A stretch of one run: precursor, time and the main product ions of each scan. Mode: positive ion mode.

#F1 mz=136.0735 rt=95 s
mass/charge|Relative intensity
116.9571|5
136.0737|100

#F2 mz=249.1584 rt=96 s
mass/charge|Relative intensity
136.0744|100
137.0663|8
154.0840|16
167.0004|8
184.0889|10
190.9521|9
202.0076|8
212.9488|8
217.9472|8
220.0020|8

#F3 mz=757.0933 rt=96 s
mass/charge|Relative intensity
270.9008|9
330.8193|9
333.9857|12
425.0072|10
522.9506|10
609.3618|10
628.4747|9
644.0139|100
665.9694|10
673.0302|11

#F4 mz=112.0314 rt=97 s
mass/charge|Relative intensity
75.0128|9
84.0173|25
86.0614|7
90.0169|8
93.0204|100
93.0745|7
99.0192|26
102.0284|10
103.0197|7
112.0288|72

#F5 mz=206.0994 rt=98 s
mass/charge|Relative intensity
117.0706|9
118.0656|17
132.0814|4
144.0816|12
146.0614|47
159.0940|10
160.0940|8
188.0358|6
188.0705|100
189.0699|6

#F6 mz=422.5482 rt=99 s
mass/charge|Relative intensity
131.0019|57
149.0132|100
162.0965|21
167.0213|64
223.0496|24
271.9573|23
306.9447|22
322.9287|22
377.0182|85
394.8870|31

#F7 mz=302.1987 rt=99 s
mass/charge|Relative intensity
102.0897|21
123.1171|25
125.9614|8
149.0111|8
187.1034|17
224.9800|8
225.1228|13
265.1511|9
300.1353|13
302.1962|100

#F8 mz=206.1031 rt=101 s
mass/charge|Relative intensity
118.0661|12
132.0822|6
143.0742|7
144.0805|18
146.0610|63
147.0653|13
159.0908|8
170.0605|12
188.0706|100
189.0748|10

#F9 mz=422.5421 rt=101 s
mass/charge|Relative intensity
74.9801|18
100.9927|17
131.0006|36
149.0129|50
167.0236|25
268.9332|31
364.1285|24
376.4465|21
377.0134|100
379.0226|20

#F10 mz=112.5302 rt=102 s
mass/charge|Relative intensity
75.0097|8
84.0171|15
90.9474|9
93.0215|100
97.0235|7
99.0215|40
99.9521|9
102.0225|9
106.0299|7

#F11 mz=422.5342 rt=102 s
mass/charge|Relative intensity
131.0016|38
149.0125|23
167.0303|15
188.0706|15
219.0075|16
224.1210|21
227.2062|15
229.9075|15
323.0027|18
377.0141|100

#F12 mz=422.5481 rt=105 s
mass/charge|Relative intensity
130.9985|37
149.0127|100
167.0220|76
228.9082|35
298.9598|30
316.9299|27
347.0400|30
376.7409|27
377.0178|55
413.9733|39

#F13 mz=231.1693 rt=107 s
mass/charge|Relative intensity
86.0955|45
114.0906|6
117.0759|8
118.0901|15
132.1012|28
170.0021|7
170.0555|6
182.1275|6
213.2008|10
231.1716|100

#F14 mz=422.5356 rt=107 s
mass/charge|Relative intensity
130.9991|32
149.0161|31
167.0248|100
204.9805|62
244.0080|36
254.9181|30
260.1251|30
276.1044|42
377.0117|47
377.0392|38

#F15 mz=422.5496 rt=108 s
mass/charge|Relative intensity
131.0004|93
149.0120|100
185.9509|30
243.9524|33
318.7562|28
351.9626|46
353.9655|31
367.2023|37
376.4591|40
377.0207|90

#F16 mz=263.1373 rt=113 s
mass/charge|Relative intensity
156.0847|8
167.0429|10
168.9727|10
171.0154|8
216.1188|12
223.0925|8
246.0642|9
247.0223|11
261.1307|100
263.1383|58

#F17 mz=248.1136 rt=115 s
mass/charge|Relative intensity
99.1175|10
112.0307|9
117.0671|10
144.0830|8
158.0375|9
201.9338|10
226.1411|8
231.1129|17
233.0944|9
248.1145|100

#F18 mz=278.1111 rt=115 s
mass/charge|Relative intensity
116.9669|10
149.0141|9
182.0870|9
203.1152|9
232.0905|11
259.1732|10
266.9201|13
276.1097|100
276.1541|11
278.1149|11

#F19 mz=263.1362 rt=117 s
mass/charge|Relative intensity
261.1301|100
263.1346|23

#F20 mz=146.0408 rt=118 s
mass/charge|Relative intensity
87.9684|23
100.0308|23
113.0353|21
126.0401|31
133.0272|15
134.9727|11
146.0415|100

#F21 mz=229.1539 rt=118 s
mass/charge|Relative intensity
86.0953|17
116.0708|100
131.0774|5
169.0986|7
181.0126|5
186.9607|7
204.9665|7
205.1042|5
211.1055|7
229.1520|66

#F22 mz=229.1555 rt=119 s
mass/charge|Relative intensity
86.0953|57
116.0711|100
117.0748|12
122.9833|10
149.0103|9
157.9650|10
172.9918|10
181.9522|13
211.1128|18
229.1567|99

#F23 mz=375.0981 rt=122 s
mass/charge|Relative intensity
131.0002|12
149.0171|9
223.0449|6
273.1665|5
283.0502|17
301.0605|100
302.0663|11
314.9857|5
319.0698|10
373.1068|5

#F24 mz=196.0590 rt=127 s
mass/charge|Relative intensity
124.0436|45
133.0868|12
154.9791|9
176.1255|8
177.0545|17
177.0978|10
179.0847|9
180.0995|10
190.9840|8
196.0603|100

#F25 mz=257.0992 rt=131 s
mass/charge|Relative intensity
130.0588|7
149.0155|11
196.0984|10
204.0595|8
237.1297|7
239.1564|12
240.1603|8
244.0656|6
248.9486|7
257.1003|100

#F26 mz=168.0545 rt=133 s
mass/charge|Relative intensity
95.0259|5
107.0506|3
108.9603|4
121.1024|3
126.0419|11
139.0524|8
142.0397|4
148.0564|5
163.0257|3
168.0567|100

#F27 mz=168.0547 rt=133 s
mass/charge|Relative intensity
112.0304|3
123.1184|3
126.0456|10
135.0530|4
139.0529|23
145.0176|3
146.0463|3
148.0556|6
154.0550|3
168.0545|100

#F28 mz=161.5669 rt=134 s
mass/charge|Relative intensity
107.0496|28
113.0373|21
114.0471|21
122.0407|21
126.0445|77
131.0003|14
135.0509|21
139.0514|100
148.0520|22
151.0334|37

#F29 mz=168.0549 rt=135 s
mass/charge|Relative intensity
84.9601|25
102.9730|7
113.0367|8
126.0438|19
134.0341|7
139.0542|24
143.9973|10
146.0401|13
148.0560|15
168.0529|100

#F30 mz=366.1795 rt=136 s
mass/charge|Relative intensity
132.1028|11
201.0868|11
230.1208|16
236.0834|10
239.1480|10
245.0767|12
251.0067|10
347.1263|15
347.1708|100
348.1673|26

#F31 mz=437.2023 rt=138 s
mass/charge|Relative intensity
205.0539|12
246.9831|11
263.0866|9
283.0859|14
286.0897|9
301.1021|13
316.6968|10
349.1776|16
353.9731|10
437.1999|100

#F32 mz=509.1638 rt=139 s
mass/charge|Relative intensity
86.0995|14
116.0685|13
151.0347|14
168.9790|12
169.0666|15
349.1797|28
359.0139|13
453.0854|13
480.7566|13
509.1624|100

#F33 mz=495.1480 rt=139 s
mass/charge|Relative intensity
130.9993|15
175.1378|9
241.1345|10
281.0411|9
318.1461|10
375.1971|21
408.1750|11
446.6893|11
493.1659|9
495.1446|100

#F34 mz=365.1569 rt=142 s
mass/charge|Relative intensity
319.1365|2
363.1616|58
365.1578|100

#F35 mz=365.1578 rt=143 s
mass/charge|Relative intensity
305.1575|11
363.1624|100
365.1582|39

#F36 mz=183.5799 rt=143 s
mass/charge|Relative intensity
113.0358|14
135.0478|11
139.0519|17
143.0002|9
145.0164|9
148.0568|16
159.9720|11
161.0663|100
163.0281|21
181.0336|20

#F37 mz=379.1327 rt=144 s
mass/charge|Relative intensity
233.0679|8
248.0308|4
249.0415|4
251.0779|9
252.0860|4
277.0930|11
319.1326|15
351.3544|3
377.1446|44
379.1327|100

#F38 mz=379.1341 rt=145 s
mass/charge|Relative intensity
146.0590|3
170.0202|4
248.0946|3
251.0793|4
277.0966|7
291.0551|3
319.1375|26
336.0084|4
377.1433|100
379.1344|58

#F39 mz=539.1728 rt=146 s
mass/charge|Relative intensity
157.1015|9
259.0807|8
301.8003|8
313.0402|8
314.9972|8
419.2228|15
439.2351|12
449.1790|9
455.1037|8
539.1757|100

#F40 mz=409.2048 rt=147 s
mass/charge|Relative intensity
126.0983|8
148.0516|7
174.1300|7
217.0559|7
284.9624|6
306.9955|7
391.1928|32
392.1914|7
407.1870|42
409.2055|100

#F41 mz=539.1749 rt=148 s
mass/charge|Relative intensity
279.1195|5
370.8884|5
400.1090|6
419.2209|11
436.1863|5
438.2390|7
439.2330|6
529.9366|6
537.1890|6
539.1773|100

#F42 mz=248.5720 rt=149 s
mass/charge|Relative intensity
93.0683|4
96.0655|3
124.0393|100
125.0433|13
126.0067|6
133.0654|3
146.0602|4
149.0140|4
162.0918|4
200.0903|6

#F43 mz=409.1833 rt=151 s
mass/charge|Relative intensity
407.1892|62
409.1843|100

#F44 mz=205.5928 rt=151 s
mass/charge|Relative intensity
126.0453|11
139.0508|19
145.0167|16
148.0590|10
160.0568|9
161.0650|45
163.0277|15
181.0374|12
183.0786|100
189.0437|10

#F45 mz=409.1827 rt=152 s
mass/charge|Relative intensity
349.1843|13
407.1888|100
409.1839|65

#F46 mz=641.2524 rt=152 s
mass/charge|Relative intensity
89.0592|19
133.0861|23
156.0121|14
177.1117|10
221.1370|3
271.0320|14
371.2274|100
372.2308|15

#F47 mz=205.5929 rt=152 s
mass/charge|Relative intensity
126.0417|9
135.0528|7
139.0517|30
145.0168|15
148.0588|6
161.0655|83
163.0274|40
181.0371|7
183.0781|100
191.9154|7

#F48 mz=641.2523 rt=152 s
mass/charge|Relative intensity
89.0595|22
133.0867|23
156.0112|10
177.1131|8
271.0321|11
371.2278|100
372.2311|17
373.2327|4

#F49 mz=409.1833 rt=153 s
mass/charge|Relative intensity
349.1835|11
407.1891|100
409.1854|12

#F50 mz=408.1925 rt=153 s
mass/charge|Relative intensity
349.1819|56
350.1848|10
408.1914|100

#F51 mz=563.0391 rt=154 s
mass/charge|Relative intensity
171.0717|8
260.1368|8
293.0142|100
294.1295|7
295.0123|17
349.2463|8
481.2567|53
483.2398|12
483.2731|12
546.2402|9

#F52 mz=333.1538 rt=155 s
mass/charge|Relative intensity
86.0974|6
116.0718|7
132.0811|7
161.0914|9
183.0975|10
281.1588|7
289.0816|6
295.1551|6
331.2188|10
333.1536|100

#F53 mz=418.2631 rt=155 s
mass/charge|Relative intensity
130.0662|52
133.0905|71
148.1002|46
191.0953|55
353.1688|75
363.1636|81
399.1942|100
400.1874|55
416.1017|51
416.2134|78

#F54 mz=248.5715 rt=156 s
mass/charge|Relative intensity
78.0331|14
106.0278|47
107.8702|8
112.1292|7
119.0498|8
124.0387|100
131.0056|8
140.0357|8
156.0025|11
181.0566|8

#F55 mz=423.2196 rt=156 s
mass/charge|Relative intensity
130.9984|17
149.0159|20
167.0219|11
291.1808|15
363.1557|18
377.0242|17
391.1994|10
403.1329|12
421.1683|86
423.2218|100

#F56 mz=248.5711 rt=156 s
mass/charge|Relative intensity
80.0502|5
106.0289|25
107.0351|8
124.0399|100
125.0425|4
247.0388|3

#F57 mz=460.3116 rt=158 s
mass/charge|Relative intensity
89.0609|24
133.0836|18
177.1078|9
177.1272|8
193.0668|7
265.1712|8
299.0977|7
415.2529|34
416.2558|18
460.3084|100

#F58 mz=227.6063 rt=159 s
mass/charge|Relative intensity
139.0525|11
145.0172|17
148.0582|16
161.0641|54
163.0286|31
174.0746|14
183.0783|57
189.0443|26
205.0915|100
207.0538|52

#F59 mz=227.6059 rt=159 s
mass/charge|Relative intensity
126.0452|11
139.0528|25
161.0667|79
163.0309|43
181.0370|15
183.0803|61
189.0419|14
205.0397|11
205.0916|100
207.0544|61

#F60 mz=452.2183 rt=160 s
mass/charge|Relative intensity
393.2108|49
394.2125|9
452.2189|100

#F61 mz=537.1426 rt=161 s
mass/charge|Relative intensity
187.0031|14
205.0193|48
223.0282|91
224.0313|14
241.0378|100
259.0458|15
371.0810|91
372.0826|15
389.0930|98
390.0834|18

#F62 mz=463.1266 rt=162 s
mass/charge|Relative intensity
103.0396|25
205.0188|39
223.0276|57
241.0382|69
279.0507|10
297.0638|100
298.0676|24
299.0600|11
315.0766|65
407.1878|33

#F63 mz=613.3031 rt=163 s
mass/charge|Relative intensity
153.0328|6
371.6738|6
444.4294|6
449.0533|6
481.2653|11
525.2891|7
526.2886|6
533.1839|6
611.2796|10
613.3015|100

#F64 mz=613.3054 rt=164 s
mass/charge|Relative intensity
207.0073|11
259.1017|9
431.1871|8
481.2547|11
493.0952|8
514.2059|9
519.2106|8
597.2821|11
611.2911|12
613.3038|100

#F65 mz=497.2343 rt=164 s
mass/charge|Relative intensity
393.1999|2
495.2404|54
497.2384|100

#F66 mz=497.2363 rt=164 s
mass/charge|Relative intensity
106.0295|5
124.0385|6
250.0714|3
373.1036|4
495.2419|47
497.2366|100

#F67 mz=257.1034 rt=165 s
mass/charge|Relative intensity
126.0244|8
138.0339|18
147.0390|46
160.0459|16
182.0571|20
204.0766|15
205.0145|11
235.0950|11
249.0429|13
257.1042|100

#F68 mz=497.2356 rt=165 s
mass/charge|Relative intensity
124.0397|4
373.1009|4
437.2340|9
495.2409|100
497.2368|57

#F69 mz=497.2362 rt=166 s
mass/charge|Relative intensity
437.2361|12
495.2411|100
497.2385|14

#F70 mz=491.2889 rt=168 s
mass/charge|Relative intensity
89.0601|27
103.0399|42
133.0852|43
177.1119|19
235.1167|10
437.2344|49
473.2614|100
474.2639|29
475.2559|11
491.2860|14

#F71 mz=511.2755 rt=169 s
mass/charge|Relative intensity
131.0050|7
393.2049|5
415.0515|5
417.0142|5
451.2089|10
452.2218|10
453.2214|5
465.0753|6
509.2192|61
511.2701|100

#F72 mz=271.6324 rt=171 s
mass/charge|Relative intensity
145.0169|17
161.0658|25
189.0437|25
196.0871|19
205.0898|21
207.0541|40
227.1049|42
233.0694|28
249.1183|100
251.0800|38

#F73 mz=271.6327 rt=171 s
mass/charge|Relative intensity
161.0661|23
163.0258|31
183.0794|49
196.0856|19
205.0915|34
207.0540|59
227.1032|39
233.0705|23
249.1167|100
251.0795|73

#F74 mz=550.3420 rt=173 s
mass/charge|Relative intensity
89.0584|37
133.0889|33
147.0702|20
191.0977|26
460.2881|19
495.2419|48
531.2689|43
548.2894|54
548.3636|48
550.3484|100

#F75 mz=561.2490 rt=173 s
mass/charge|Relative intensity
87.0451|9
133.1073|7
165.0922|6
288.1313|7
341.9991|7
388.1221|7
488.4872|10
501.2173|7
549.1169|6
561.2510|100

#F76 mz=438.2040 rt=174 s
mass/charge|Relative intensity
220.7647|17
265.0409|23
305.1609|16
316.1332|14
323.0878|14
349.1842|24
393.2141|31
427.2043|55
435.7282|15
438.2061|100

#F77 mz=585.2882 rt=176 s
mass/charge|Relative intensity
583.2937|61
585.2876|100

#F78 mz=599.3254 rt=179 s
mass/charge|Relative intensity
89.0625|8
144.0673|4
226.0843|4
381.1870|4
503.0731|4
509.4856|4
539.2714|15
582.7647|4
597.2756|59
599.3295|100

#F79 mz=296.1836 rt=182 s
mass/charge|Relative intensity
80.0563|15
87.0455|15
89.0607|75
102.0713|12
121.0896|13
124.0807|34
133.0860|100
155.0991|11
213.2664|11
260.0937|11

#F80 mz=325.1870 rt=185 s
mass/charge|Relative intensity
89.0608|100
133.0868|45
153.0066|12
164.0755|32
164.1028|19
177.1126|47
182.0822|37
199.1292|12
293.7298|14
323.1716|18

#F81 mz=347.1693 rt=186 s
mass/charge|Relative intensity
89.0598|11
90.0718|7
154.0025|6
179.0017|7
202.1102|6
204.0760|8
291.0847|6
294.9854|7
345.1586|12
347.1694|100

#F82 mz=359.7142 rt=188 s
mass/charge|Relative intensity
89.0600|100
133.0868|60
144.0776|42
166.0907|53
177.1144|17
188.1028|47
210.1176|16
233.0697|18
251.0806|18
351.2040|35

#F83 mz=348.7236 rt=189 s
mass/charge|Relative intensity
89.0602|100
131.0688|9
133.0852|70
144.0776|14
155.0989|15
166.0909|20
177.1125|40
199.1277|14
221.1400|19
340.2071|9

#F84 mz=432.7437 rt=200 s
mass/charge|Relative intensity
87.0455|36
89.0608|86
103.0383|40
133.0871|92
160.0477|39
173.0759|59
177.1158|95
221.1416|45
239.1261|100
415.2675|53

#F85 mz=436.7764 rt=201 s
mass/charge|Relative intensity
89.0597|100
133.0849|66
144.0780|11
155.1019|11
166.0883|8
175.0941|8
177.1126|46
221.1388|16
243.1524|8
435.2195|10

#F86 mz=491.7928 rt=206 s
mass/charge|Relative intensity
89.0605|100
133.0846|82
166.0907|20
175.0942|19
177.1108|29
188.1037|37
210.1161|28
232.1302|20
276.1568|23
483.2783|47

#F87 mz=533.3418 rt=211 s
mass/charge|Relative intensity
89.0605|61
133.0869|100
177.1127|77
188.1041|34
221.1374|30
524.8338|37
527.3102|66
527.8173|32
531.2884|28
531.7840|28

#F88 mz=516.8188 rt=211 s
mass/charge|Relative intensity
80.0540|11
89.0591|77
124.0815|13
133.0867|100
155.0984|29
175.1002|7
177.1148|53
199.1258|27
221.1376|22
243.1553|17

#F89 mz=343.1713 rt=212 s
mass/charge|Relative intensity
84.0802|5
120.0795|5
149.0102|5
153.0890|4
236.0435|6
301.0672|5
319.1653|5
331.1233|5
341.2318|10
343.1720|100

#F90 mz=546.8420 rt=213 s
mass/charge|Relative intensity
87.0453|20
89.0603|100
133.0856|67
144.0775|24
177.1115|51
188.1026|15
199.1251|15
210.1161|32
221.1375|21
545.2832|39

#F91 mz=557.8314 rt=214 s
mass/charge|Relative intensity
89.0599|87
133.0848|100
144.0774|27
177.1120|83
199.1285|27
221.1405|18
254.1431|20
549.3160|37
549.8120|20
557.8257|36

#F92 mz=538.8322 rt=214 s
mass/charge|Relative intensity
87.0457|20
89.0592|91
90.0620|19
124.0804|25
133.0862|100
155.0984|33
177.1144|57
199.1265|21
221.1391|27
265.1653|22

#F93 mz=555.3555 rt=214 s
mass/charge|Relative intensity
89.0602|100
103.0401|50
131.0692|26
133.0851|83
166.0916|27
177.1150|53
210.1189|28
221.1397|35
546.8452|27
549.3170|35

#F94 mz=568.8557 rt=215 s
mass/charge|Relative intensity
89.0595|100
133.0866|70
144.0778|17
166.0913|25
177.1130|70
210.1168|18
221.1384|28
232.1284|16
265.1681|15
567.3019|55

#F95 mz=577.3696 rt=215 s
mass/charge|Relative intensity
89.0603|100
133.0858|79
144.0793|15
166.0909|15
177.1129|26
254.1450|16
568.8613|16
569.3600|22
571.3379|54
571.8399|16

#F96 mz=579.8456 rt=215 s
mass/charge|Relative intensity
89.0604|57
133.0866|73
144.0765|20
177.1125|47
210.1186|30
568.8547|28
571.3294|72
571.8333|28
577.3666|20
579.8440|100

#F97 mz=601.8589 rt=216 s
mass/charge|Relative intensity
89.0604|85
133.0854|100
177.1121|30
590.8712|36
591.8705|22
593.3496|31
593.8475|36
599.3868|28
599.8793|35
601.8583|92

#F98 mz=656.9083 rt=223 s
mass/charge|Relative intensity
87.0452|20
89.0606|100
131.0715|20
133.0876|96
177.1112|98
188.1041|22
221.1385|21
232.1330|21
254.1405|33
655.3406|33

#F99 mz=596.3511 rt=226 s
mass/charge|Relative intensity
285.1603|18
343.1660|59
344.1725|100
345.1779|41
468.2498|12
469.2566|14
470.2648|22
593.3326|77
594.3361|34
596.3507|10

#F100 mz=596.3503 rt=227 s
mass/charge|Relative intensity
285.1602|16
343.1662|61
344.1721|100
345.1771|39
468.2478|14
469.2561|14
470.2650|19
593.3325|83
594.3367|37
596.3507|9

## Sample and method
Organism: Homo sapiens
Acquired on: maXis impact HD
Extract: 90% ethanol-water
Method: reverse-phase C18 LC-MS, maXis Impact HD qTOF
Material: stool (fecal swab)
Dataset: American Gut Phase 1 - Metabolomics
Accession: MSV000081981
